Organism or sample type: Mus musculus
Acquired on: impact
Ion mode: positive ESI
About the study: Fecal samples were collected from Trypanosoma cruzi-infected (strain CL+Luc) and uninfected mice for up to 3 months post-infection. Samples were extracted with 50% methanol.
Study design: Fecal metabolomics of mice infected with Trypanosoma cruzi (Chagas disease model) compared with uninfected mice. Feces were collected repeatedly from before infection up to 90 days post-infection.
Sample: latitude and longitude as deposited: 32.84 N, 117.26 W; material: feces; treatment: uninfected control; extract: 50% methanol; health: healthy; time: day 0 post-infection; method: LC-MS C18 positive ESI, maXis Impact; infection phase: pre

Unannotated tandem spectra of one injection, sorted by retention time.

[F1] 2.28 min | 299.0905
strong (>30%): 136.0652
medium (5-30%): 84.0845 86.1006 110.0737 137.0666 152.0600 187.1128
weak (<5%): 102.0967 122.0770 156.0796

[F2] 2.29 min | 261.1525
strong (>30%): 84.0486 86.1002 132.0847 132.1052 144.0833 159.0955
medium (5-30%): 130.0680 142.0538 142.0684 170.0626

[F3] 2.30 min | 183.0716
strong (>30%): 123.0478 137.0628
medium (5-30%): 91.0576 95.0524 97.9726 109.0678 113.9671 119.0533 124.0512 131.9781

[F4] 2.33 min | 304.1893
strong (>30%): 85.0327 86.0998 97.0700 102.0940 110.0745 115.0788 125.0629 132.1057 145.1002 185.1687

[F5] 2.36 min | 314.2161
strong (>30%): 110.0746 156.0790 268.2028
medium (5-30%): 70.0700 86.1006 95.0643 116.0734 136.0785 169.1362 269.1895

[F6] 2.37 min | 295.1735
strong (>30%): 86.1009 136.0783 165.0567
medium (5-30%): 84.0848 110.0758 120.0851 129.1047 130.0915 147.0464 162.0592

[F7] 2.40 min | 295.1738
strong (>30%): 86.1002 136.0785
medium (5-30%): 84.0851 110.0751 120.0841 123.0478 130.0922 137.0641 147.1166 165.0569

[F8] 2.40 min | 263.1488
strong (>30%): 137.0626
medium (5-30%): 72.0856 130.0692 132.0836 142.0685 144.0834 159.0947 170.0632 179.0733 250.1457

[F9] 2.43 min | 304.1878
strong (>30%): 85.0325 86.1006 110.0748 125.0626 132.1056 143.0738 145.1007
medium (5-30%): 97.0689 100.0796 115.0785

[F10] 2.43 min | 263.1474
strong (>30%): 137.0627
medium (5-30%): 70.0699 72.0853 86.1003 132.0839 144.0833 159.0944 170.0633 179.0725 250.1465

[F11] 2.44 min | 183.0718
strong (>30%): 123.0471 137.0637
medium (5-30%): 91.0592 97.9716 109.0678 110.0750 118.9470 119.0527 124.0526 138.0688

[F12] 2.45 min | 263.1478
strong (>30%): 137.0627
medium (5-30%): 70.0700 72.0854 86.1004 120.0851 142.0704 144.0846 159.0946 170.0621 250.1458

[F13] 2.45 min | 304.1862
strong (>30%): 85.0326 110.0749 125.0631 143.0732
medium (5-30%): 86.0999 115.0794 144.1051 145.1008 156.0800 227.0950

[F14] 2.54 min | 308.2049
strong (>30%): 137.1104 221.1669 264.2088 266.1892
medium (5-30%): 86.1000 110.0741 220.1823 262.1932 265.2111 267.1920

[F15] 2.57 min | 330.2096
strong (>30%): 86.1003 110.0746 152.0724 217.1207 282.1844
medium (5-30%): 70.0701 116.0733 173.0951 198.0791 328.1896

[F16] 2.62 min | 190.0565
strong (>30%): 162.0580
medium (5-30%): 89.0420 116.0526 144.0476 163.0609
weak (<5%): 145.0498 146.0609 170.0653

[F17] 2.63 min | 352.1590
strong (>30%): 102.0594 120.0839 141.0690 159.0805 166.0908
medium (5-30%): 72.0856 84.0486 129.1066 162.0591 165.0568

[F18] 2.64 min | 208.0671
strong (>30%): 162.0581
medium (5-30%): 116.0529 134.0630 144.0477 148.0420 163.0609
weak (<5%): 145.0515

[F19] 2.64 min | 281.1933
strong (>30%): 137.0629
medium (5-30%): 86.1003 110.0744 136.0795 138.0656 179.0732 264.1605
weak (<5%): 130.0898 181.0525 225.0789

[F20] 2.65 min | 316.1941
strong (>30%): 70.0703 86.1011 110.0746 156.0807 157.1005 169.1369 215.1415 229.1570
medium (5-30%): 116.0733 120.0849

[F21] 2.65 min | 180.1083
strong (>30%): 103.0575 120.0836
medium (5-30%): 91.0572 93.0732 95.0527 105.0522 121.0669 132.0494 136.0435 178.0523

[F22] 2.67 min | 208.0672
strong (>30%): 162.0580
medium (5-30%): 116.0528 134.0633 144.0476 148.0423 163.0612
weak (<5%): 92.0535

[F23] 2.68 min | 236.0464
strong (>30%): 162.0576 178.0528
medium (5-30%): 116.0525 133.0549 134.0627 144.0458 148.0412 161.0507 176.0743 208.0088

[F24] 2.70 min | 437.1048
strong (>30%): 230.0445
medium (5-30%): 162.0577 208.0624 231.0479 264.0188 282.0298
weak (<5%): 163.0605 190.0522 229.1562 300.0409

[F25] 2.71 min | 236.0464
strong (>30%): 162.0579
medium (5-30%): 84.0843 116.0525 133.0548 134.0651 144.0464 146.0649 161.0506 208.0090 210.0473

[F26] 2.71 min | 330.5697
strong (>30%): 162.0579 282.0301
medium (5-30%): 163.0606 202.0193 210.0463 220.0302 238.0403 246.0103 256.0507 264.0201

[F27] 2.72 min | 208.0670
strong (>30%): 162.0577
medium (5-30%): 116.0526 134.0630 144.0473 148.0421 163.0607
weak (<5%): 92.0532 145.0508

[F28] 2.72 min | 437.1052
strong (>30%): 230.0442
medium (5-30%): 162.0576 231.0479 264.0201 282.0300
weak (<5%): 163.0611 190.0515 208.0623 246.0097 300.0399

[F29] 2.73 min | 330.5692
strong (>30%): 162.0578 282.0302
medium (5-30%): 163.0612 210.0454 220.0309 238.0404 246.0092 254.0348 256.0503 264.0197

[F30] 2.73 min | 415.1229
strong (>30%): 162.0576 208.0625
medium (5-30%): 163.0607 190.0522
weak (<5%): 191.0554 209.0657

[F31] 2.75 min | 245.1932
strong (>30%): 86.1006 162.0574
medium (5-30%): 134.0637 144.0478 192.0346 202.0199 210.0469 220.0293 228.0575 238.0405

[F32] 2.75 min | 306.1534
strong (>30%): 146.0626 188.0735
medium (5-30%): 74.0644 130.0679 132.0832 144.0828 159.0933 189.0765 205.1000
weak (<5%): 162.0570

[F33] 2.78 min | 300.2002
strong (>30%): 70.0699 86.1004 110.0751 141.1054
medium (5-30%): 84.0846 129.1055 162.0582 169.1004 203.1439 244.1650

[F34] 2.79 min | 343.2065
strong (>30%): 70.0701 86.1001 116.0740 141.1057 155.1210 183.1158 200.1434 229.1581
medium (5-30%): 110.0746 115.0529

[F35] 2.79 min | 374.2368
strong (>30%): 86.1001 199.1827
medium (5-30%): 110.0751 116.0758 120.0830 129.1067 148.0628 175.1215 201.1274 261.1475

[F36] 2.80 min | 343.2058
strong (>30%): 70.0703 86.1004 110.0750 116.0741 141.1046 155.1209 183.1160 200.1413 229.1572
medium (5-30%): 251.1520

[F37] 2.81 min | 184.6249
strong (>30%): 110.0746
medium (5-30%): 72.0843 83.0648 93.0516 97.9704 104.0545 138.0941 145.0528 146.0663 162.0520

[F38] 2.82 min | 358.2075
strong (>30%): 70.0699 84.0489 86.1003 129.0689 196.1473 197.1313 199.1102 214.1577
medium (5-30%): 110.0738 169.1366

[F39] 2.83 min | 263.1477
strong (>30%): 120.0842 145.0308 177.0573
medium (5-30%): 72.0846 86.1003 91.0578 103.0569 110.0746 116.0738 149.0625

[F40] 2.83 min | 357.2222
strong (>30%): 70.0700 84.0484 86.1004 116.0740 129.0691 169.1362 196.1472 197.1315 199.1113 214.1567

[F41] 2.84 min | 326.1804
strong (>30%): 280.1679
medium (5-30%): 86.1004 110.0750 116.0749 120.0838 136.0817 156.0809 253.1585 262.1588 281.1687

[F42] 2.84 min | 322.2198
strong (>30%): 151.1259 235.1824 278.2245 280.2037
medium (5-30%): 86.1006 129.1056 173.1306 234.1994 276.2090 278.1353

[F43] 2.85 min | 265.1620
strong (>30%): 120.0841
medium (5-30%): 72.0856 103.0574 116.0738 117.0366 121.0872 145.0315 149.0636 166.0896 177.0576

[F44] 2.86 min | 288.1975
strong (>30%): 86.1005 116.0739 120.0840 143.1211
medium (5-30%): 70.0695 72.0859 110.0736 127.0895 129.1055 144.1235

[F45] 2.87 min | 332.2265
strong (>30%): 86.1004 187.1467
medium (5-30%): 74.0650 101.0750 110.0736 116.0726 120.0852 142.1259 143.1212 188.1496

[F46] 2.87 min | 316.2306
strong (>30%): 86.1008 173.1311 259.1216 277.1314 302.1268
medium (5-30%): 72.0855 110.0749 159.1164 171.1523 231.0789

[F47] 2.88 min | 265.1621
strong (>30%): 120.0841
medium (5-30%): 70.0697 72.0854 103.0577 116.0740 121.0871
weak (<5%): 145.0313 166.0893 177.0590

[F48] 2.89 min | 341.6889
strong (>30%): 86.1007 110.0750 162.0585
medium (5-30%): 116.0738 141.1053 167.0729 200.1403 221.1051 306.1212 324.1323

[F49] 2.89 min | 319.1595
strong (>30%): 231.0785 259.1207 277.1319 302.1265
medium (5-30%): 86.1003 110.0750 159.1163 173.1319 278.1353 284.1169

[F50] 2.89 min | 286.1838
strong (>30%): 86.1005 116.0741 129.1055 143.1210
medium (5-30%): 70.0700 72.0856 84.0851 110.0744 120.0846 214.0987

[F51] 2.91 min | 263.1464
strong (>30%): 120.0842
medium (5-30%): 70.0702 103.0578 116.0738 121.0871
weak (<5%): 72.0854

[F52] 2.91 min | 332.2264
strong (>30%): 173.1312
medium (5-30%): 72.0853 74.0644 86.1000 101.0751 120.0839 121.0880 128.1106 129.1053 187.1471

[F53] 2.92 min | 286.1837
strong (>30%): 86.1005 116.0737 143.1215
medium (5-30%): 70.0705 110.0751 120.0837 129.1063 156.0832 159.0934 214.0992

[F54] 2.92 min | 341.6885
strong (>30%): 86.1009 110.0752 162.0583
medium (5-30%): 70.0700 116.0737 129.1059 141.1057 155.1212 167.0732 201.1259

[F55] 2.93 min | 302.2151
strong (>30%): 86.1005 110.0745 136.0790 156.0798 157.1366 195.0938
medium (5-30%): 70.0695 116.0741 130.0900 144.1056

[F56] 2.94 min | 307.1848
strong (>30%): 70.0702 112.0901 137.0629
medium (5-30%): 84.0841 86.1009 110.0744 156.0808 170.0982 175.1219 203.0355

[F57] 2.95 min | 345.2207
strong (>30%): 72.0856 86.1007 127.0901 141.1051 152.0741 155.1210 169.1009 186.1266 200.1424 201.1256

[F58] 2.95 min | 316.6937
strong (>30%): 86.1002 102.0952 159.1160 173.1314
medium (5-30%): 72.0852 110.0744 114.0954 116.0739 123.1205 239.1531

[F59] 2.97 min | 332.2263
strong (>30%): 173.1314
medium (5-30%): 72.0858 86.1007 101.0744 128.1101 129.1057 132.0481 187.1468 244.1098 330.1220

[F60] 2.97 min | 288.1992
strong (>30%): 72.0851 86.1004 129.1058
medium (5-30%): 116.0739 130.1080 132.1055 143.1212 157.0996
weak (<5%): 84.0845 170.0992

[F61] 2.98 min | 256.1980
strong (>30%): 220.1720 238.1827
medium (5-30%): 96.0843 221.1746 239.1841
weak (<5%): 94.0692 108.0843 120.0851 122.0993 192.1787

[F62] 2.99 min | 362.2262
strong (>30%): 85.0327 95.0892 109.1044 137.0994 139.0787 165.0937 239.1299
medium (5-30%): 144.1049 155.1098 183.1045

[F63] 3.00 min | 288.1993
strong (>30%): 72.0852 86.1001 129.1051 143.1210 170.0992
medium (5-30%): 110.0766 116.0734 120.0844 132.1051 180.0822

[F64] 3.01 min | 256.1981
strong (>30%): 220.1716 238.1827
medium (5-30%): 86.1013 108.0853 110.0739 120.0847 124.1142 221.1748 225.0562 239.1850

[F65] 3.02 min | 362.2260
strong (>30%): 85.0321 95.0893 109.1044 137.0995 139.0781 165.0936 239.1295
medium (5-30%): 144.1042 155.1085 183.1046

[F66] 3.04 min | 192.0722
strong (>30%): 128.0528 146.0630
medium (5-30%): 118.0682 129.0519 132.0474 147.0666
weak (<5%): 91.0587 110.0746

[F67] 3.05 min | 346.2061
strong (>30%): 86.1007 187.1097 201.1259
medium (5-30%): 72.0852 132.1060 141.1045 156.1060 169.1007 212.0948 247.1306

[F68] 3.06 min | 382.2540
strong (>30%): 110.0750 146.0634 223.1577
medium (5-30%): 86.1005 111.0778 120.0842 136.0788 178.1366 192.0678 251.1524

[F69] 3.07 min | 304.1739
strong (>30%): 146.0631 159.0947 188.0732
medium (5-30%): 72.0856 130.0687 132.0846 132.1040 144.0838 170.0616 189.0756

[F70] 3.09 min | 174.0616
strong (>30%): 128.0527 132.0472 146.0631
medium (5-30%): 91.0580 104.0527 118.0687 129.0501 147.0662
weak (<5%): 117.0600

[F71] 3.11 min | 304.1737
strong (>30%): 146.0629
medium (5-30%): 128.0526 188.0729 202.0203 220.0310 222.0461 238.0408 240.0564 248.0255 266.0349

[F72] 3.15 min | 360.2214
strong (>30%): 72.0863 86.1011 102.0583 120.0839 132.1045 158.0974 197.1317 201.1260 221.1307 243.1359

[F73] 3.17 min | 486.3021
strong (>30%): 86.1004 215.1406
medium (5-30%): 110.0754 132.1060 143.1211 157.0995 185.1313 201.1254 243.1368 247.1300

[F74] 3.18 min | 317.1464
strong (>30%): 123.0469 149.0632 175.0780
medium (5-30%): 86.1002 116.0737 120.0832 130.0892 137.0630 163.0784 176.0823

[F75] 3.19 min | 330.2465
strong (>30%): 72.0852 86.1002 185.1671
medium (5-30%): 70.0691 110.0744 120.0840 170.0629 215.1413 231.1735 268.1308

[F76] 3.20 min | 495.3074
strong (>30%): 155.1208 421.2132 466.2708 467.2740 478.2706
medium (5-30%): 112.1155 129.1418 225.0930 350.1761 452.2552

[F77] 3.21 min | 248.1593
strong (>30%): 155.1210 225.0932
medium (5-30%): 84.0850 107.0525 112.1155 113.0741 120.0604 131.0522 210.0695 226.0960

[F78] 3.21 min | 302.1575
strong (>30%): 132.0837 159.0947
medium (5-30%): 114.0584 116.0735 130.0684 142.0683 144.0834 160.0967 170.0627
weak (<5%): 285.1251

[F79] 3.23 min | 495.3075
strong (>30%): 155.1210 421.2134 466.2710 467.2740 478.2711
medium (5-30%): 112.1156 129.1418 225.0934 350.1762 452.2556

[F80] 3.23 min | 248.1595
strong (>30%): 155.1210 225.0932
medium (5-30%): 84.0851 91.0583 107.0528 112.1155 113.0745 131.0526 210.0699 226.0965

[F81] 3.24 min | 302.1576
strong (>30%): 132.0839 159.0947
medium (5-30%): 86.1003 116.0741 130.0679 142.0681 143.1210 144.0840 160.0967 170.0634

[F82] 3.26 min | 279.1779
strong (>30%): 86.1006 120.0841
medium (5-30%): 69.0748 166.0889
weak (<5%): 87.1043 103.0578 107.0524 121.0878 131.0511 225.0949

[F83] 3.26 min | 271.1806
strong (>30%): 107.0528 112.1157 150.0704 155.1210 191.0731
medium (5-30%): 84.0852 135.0472 163.0786 165.0942 206.1201

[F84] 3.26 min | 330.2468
strong (>30%): 72.0860 86.1006 171.1529 173.1312
medium (5-30%): 110.0749 132.1054 185.1669 199.1475 231.1733 268.0997

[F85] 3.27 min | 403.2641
strong (>30%): 86.1006 120.0840 129.0691 132.0845 159.0938 187.1470 189.1246 260.1418
medium (5-30%): 116.0740 132.1051

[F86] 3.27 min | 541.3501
strong (>30%): 191.0729 377.2569
medium (5-30%): 112.1155 129.1423 192.0773 244.1317 248.1309 319.2040 362.2457 378.2606

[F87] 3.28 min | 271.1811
strong (>30%): 107.0527 112.1155 150.0706 155.1209 191.0735
medium (5-30%): 84.0849 113.0749 135.0474 163.0786 165.0940

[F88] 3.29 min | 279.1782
strong (>30%): 86.1008 120.0839
medium (5-30%): 69.0730 103.0578 107.0524 110.0756 121.0863 147.0465 193.0462 225.0934

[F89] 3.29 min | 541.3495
strong (>30%): 191.0726 377.2556
medium (5-30%): 86.1006 129.1422 192.0749 241.0399 244.1289 248.1306 319.2039 362.2471

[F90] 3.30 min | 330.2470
strong (>30%): 86.1005 173.1316
medium (5-30%): 72.0866 110.0741 128.1102 171.1516 174.1334
weak (<5%): 84.0846 149.0647 155.1221

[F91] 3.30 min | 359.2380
strong (>30%): 86.1004 141.1054 155.1210 183.1158 200.1419
medium (5-30%): 120.0844 132.1046 138.0948 166.0888 201.1280

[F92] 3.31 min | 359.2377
strong (>30%): 86.1003 141.1055 155.1214 183.1152 200.1418
medium (5-30%): 132.1050 138.0950 166.0893 188.0732 201.1271

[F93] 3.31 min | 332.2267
strong (>30%): 86.1007 173.1312
medium (5-30%): 120.0843 128.1103 174.1338
weak (<5%): 110.0754 121.0675 132.1063 149.0631 201.1263

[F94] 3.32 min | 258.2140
strong (>30%): 222.1874 240.1985
medium (5-30%): 241.1998
weak (<5%): 70.0701 81.0744 95.0893 110.0751 120.0832 121.1048 223.1898

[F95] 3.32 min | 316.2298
strong (>30%): 86.1005 157.1365
medium (5-30%): 87.1035 109.1042 110.0759 120.0848 132.1053 158.1384 185.1306 245.1889

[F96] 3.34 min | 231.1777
strong (>30%): 72.0855
medium (5-30%): 73.0889 86.1009 132.1028 205.0966
weak (<5%): 70.0702 91.0566 121.0676 144.0918 159.0960

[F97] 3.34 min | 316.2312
strong (>30%): 86.1005 146.0637 157.1365 188.0738
medium (5-30%): 110.0746 120.0833 132.1044 144.0842 159.0960 205.0990

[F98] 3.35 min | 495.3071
strong (>30%): 265.0877 493.2820
medium (5-30%): 155.1207 214.1949 229.2042 251.0724 266.0916 464.2544 466.2716 478.2702

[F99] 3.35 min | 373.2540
strong (>30%): 86.1005 196.1468 197.1313 214.1576
medium (5-30%): 84.0482 101.0749 129.0687 132.1053 169.1363 224.1424

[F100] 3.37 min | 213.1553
strong (>30%): 135.1202
medium (5-30%): 79.0586 91.0581 93.0736 97.0691 105.0481 105.0738 107.0891 133.1048 149.1362
